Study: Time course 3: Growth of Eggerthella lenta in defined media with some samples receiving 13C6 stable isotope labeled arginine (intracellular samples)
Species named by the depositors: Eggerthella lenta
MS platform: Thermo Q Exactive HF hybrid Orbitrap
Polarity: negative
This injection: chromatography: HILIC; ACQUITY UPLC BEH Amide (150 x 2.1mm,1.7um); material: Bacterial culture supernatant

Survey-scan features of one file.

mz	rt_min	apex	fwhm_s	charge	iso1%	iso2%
174.9979	10.75	2.0e4	26	-	-	-
111.0201	10.77	1.6e5	3	-	-	-
117.9287	10.77	6.8e4	3	-	-	-
96.9715	10.77	2.6e4	7	-	-	-
175.0002	10.77	1.4e4	19	-	-	-
91.0202	10.79	4.4e4	16	-	-	-
96.9878	10.79	1.8e4	16	-	-	-
117.0218	10.79	1.7e4	5	-	-	-
96.9523	10.83	2.2e4	14	-	-	-
61.9794	10.83	2.0e4	12	-	-	-
111.0201	10.84	1.4e5	5	-	-	-
117.9287	10.84	6.9e4	6	-	-	-
100.9338	10.87	1.1e5	6	-	-	-
96.9724	10.88	1.6e4	6	-	-	-
146.9614	10.89	2.3e4	18	-	-	-
118.0511	10.91	2.2e5	11	-	-	-
130.0510	10.91	1.4e5	14	-	-	-
111.0201	10.91	1.4e5	3	-	-	-
78.9591	10.91	1.1e5	22	-	-	-
212.0199	10.95	1.4e4	33	-	-	-
239.9033	10.97	1.8e4	20	-	-	-
285.9089	10.99	2.1e4	22	-	-	-
90.9881	11.01	4.2e4	8	-	-	-
96.9521	11.01	1.8e4	18	-	-	-
91.0004	11.01	1.5e4	15	-	-	-
90.9884	11.05	3.9e4	3	-	-	-
100.9337	11.08	8.1e4	18	-	-	-
111.0201	11.11	1.6e5	14	-	-	-
118.0510	11.12	2.2e5	3	-	-	-
96.9730	11.12	1.9e4	11	-	-	-
117.0428	11.16	1.4e4	14	-	-	-
111.0201	11.27	1.4e5	6	-	-	-
129.0558	11.27	1.1e5	14	-	-	-
146.9686	11.27	1.4e4	43	-	-	-
118.0510	11.28	2.0e5	7	-	-	-
130.0510	11.28	1.5e5	14	-	-	-
91.0069	11.32	2.4e4	31	-	-	-
96.9720	11.32	1.5e4	10	-	-	-
130.0510	11.35	1.5e5	5	-	-	-
61.9976	11.38	1.9e4	3	-	-	-
118.0510	11.41	2.2e5	7	-	-	-
111.0201	11.41	1.6e5	11	-	-	-
102.0197	11.41	1.0e5	5	-	-	-
96.9602	11.41	7.1e4	21	-	-	-
91.0196	11.41	4.8e4	17	-	-	-
96.9871	11.41	1.8e4	20	-	-	-
118.0511	11.44	1.7e5	3	-	-	-
129.0558	11.46	1.3e5	15	-	-	-
61.9790	11.52	2.2e4	11	-	-	-
96.9516	11.52	1.6e4	19	-	-	-
111.0201	11.58	1.5e5	6	-	-	-
91.0059	11.59	3.4e4	3	-	-	-
96.9602	11.61	5.8e4	4	-	-	-
129.0558	11.62	1.2e5	10	-	-	-
111.0201	11.70	1.5e5	7	-	-	-
90.9883	11.70	5.1e4	13	-	-	-
207.9762	11.70	2.2e4	26	-	-	-
96.9602	11.71	6.4e4	12	-	-	-
154.9743	11.71	2.1e4	22	-	-	-
130.0510	11.72	1.4e5	10	-	-	-
152.9786	11.75	3.9e4	27	-	-	-
118.0510	11.76	1.9e5	7	-	-	-
111.0201	11.86	1.7e5	14	-	-	-
130.0510	11.87	1.6e5	12	-	-	-
90.9885	11.90	4.1e4	10	-	-	-
118.0510	11.91	2.1e5	10	-	-	-
91.0204	11.91	4.1e4	8	-	-	-
